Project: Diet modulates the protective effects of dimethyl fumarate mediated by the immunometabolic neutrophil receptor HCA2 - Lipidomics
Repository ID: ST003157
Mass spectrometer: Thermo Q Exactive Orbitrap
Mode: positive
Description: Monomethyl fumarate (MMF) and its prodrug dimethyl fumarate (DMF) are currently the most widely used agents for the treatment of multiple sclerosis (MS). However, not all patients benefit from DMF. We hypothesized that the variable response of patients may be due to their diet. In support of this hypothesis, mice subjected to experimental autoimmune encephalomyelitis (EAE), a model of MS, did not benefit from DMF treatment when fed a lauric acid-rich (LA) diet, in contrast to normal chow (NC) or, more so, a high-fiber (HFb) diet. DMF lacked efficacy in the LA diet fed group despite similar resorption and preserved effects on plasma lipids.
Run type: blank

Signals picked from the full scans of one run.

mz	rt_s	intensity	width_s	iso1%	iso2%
853.728	1625	1.6e4	13	-	-
708.512	1626	1.8e4	15	-	-
591.591	1626	1.5e4	12	-	-
1209.788	1627	2.8e4	57	-	-
1238.270	1627	2.2e4	15	-	-
1250.310	1627	1.9e4	17	-	-
568.921	1627	1.8e4	15	-	-
675.880	1627	1.7e4	11	-	-
913.790	1627	1.7e4	16	-	-
948.818	1629	3.1e4	83	-	-
816.843	1629	2.3e4	18	-	-
884.825	1629	2.3e4	132	-	-
612.883	1629	2.3e4	9	-	-
743.867	1629	1.9e4	12	-	-
525.471	1629	1.9e4	73	-	-
1022.829	1629	1.9e4	12	-	-
734.692	1629	1.8e4	7	-	-
551.485	1629	1.7e4	8	-	-
579.479	1629	1.7e4	12	-	-
1071.840	1630	2.0e4	7	-	-
680.869	1630	1.9e4	24	-	-
854.857	1630	1.9e4	45	-	-
808.740	1630	1.8e4	56	-	-
920.313	1630	1.7e4	9	-	-
1342.790	1631	2.0e4	34	-	-
704.864	1631	1.7e4	8	-	-
628.836	1631	1.6e4	43	-	-
896.885	1633	2.3e4	286	-	-
551.549	1633	1.7e4	16	-	-
1087.020	1633	1.7e4	19	-	-
421.330	1634	1.8e4	19	-	-
617.568	1637	2.2e4	34	-	-
874.789	1637	1.9e4	41	-	-
743.867	1638	2.4e4	45	-	-
878.819	1638	2.0e4	30	-	-
842.910	1638	2.0e4	14	-	-
502.972	1638	1.7e4	35	-	-
941.822	1638	1.6e4	9	-	-
569.943	1640	2.3e4	35	-	-
1199.759	1641	2.0e4	21	-	-
873.838	1641	2.0e4	24	-	-
622.605	1641	1.9e4	58	-	-
655.854	1641	1.8e4	40	-	-
898.845	1642	2.5e4	16	-	-
1077.800	1642	2.0e4	14	-	-
721.746	1642	2.0e4	22	-	-
511.473	1642	1.7e4	21	-	-
801.696	1642	1.6e4	16	-	-
323.988	1644	1.9e4	23	-	-
591.591	1644	1.5e4	10	-	-
752.793	1644	1.5e4	11	-	-
846.816	1645	1.9e4	8	-	-
482.406	1645	1.8e4	30	-	-
922.843	1647	2.1e4	11	-	-
1033.048	1649	2.3e4	105	-	-
789.751	1649	2.3e4	56	-	-
850.788	1649	2.3e4	128	-	-
915.829	1649	2.1e4	23	-	-
776.805	1649	2.0e4	20	-	-
1130.792	1649	1.9e4	25	-	-
554.560	1649	1.6e4	13	-	-
694.624	1649	1.5e4	9	-	-
600.469	1651	2.1e4	107	-	-
551.549	1651	2.0e4	50	-	-
612.882	1651	1.6e4	11	-	-
900.791	1652	2.9e4	50	-	-
694.884	1652	1.8e4	26	-	-
881.837	1653	2.4e4	193	-	-
911.816	1653	2.1e4	40	-	-
1088.786	1653	2.0e4	38	-	-
1034.821	1653	1.9e4	16	-	-
1052.769	1653	1.8e4	7	-	-
832.877	1653	1.7e4	16	-	-
1127.783	1655	2.5e4	240	-	-
636.910	1655	2.2e4	38	-	-
813.848	1655	2.1e4	11	-	-
675.879	1655	2.0e4	12	-	-
626.896	1655	1.6e4	7	-	-
898.844	1655	1.6e4	11	-	-
996.335	1655	1.5e4	12	-	-
1016.805	1656	2.1e4	27	-	-
1043.808	1656	1.9e4	24	-	-
721.579	1656	1.8e4	28	-	-
1104.746	1657	1.9e4	19	-	-
579.479	1657	1.9e4	19	-	-
970.770	1659	2.3e4	83	-	-
979.811	1659	2.2e4	35	-	-
551.485	1659	1.6e4	8	-	-
1220.828	1660	2.9e4	38	-	-
1184.762	1660	2.1e4	35	-	-
1223.802	1660	1.8e4	12	-	-
625.121	1660	1.6e4	12	-	-
587.867	1660	1.5e4	11	-	-
1098.808	1661	2.7e4	20	-	-
699.597	1661	1.8e4	34	-	-
964.871	1663	1.8e4	27	-	-
399.347	1663	1.8e4	72	-	-
1222.997	1663	1.8e4	17	-	-
1087.019	1663	1.6e4	19	-	-
469.330	1664	1.8e4	23	-	-
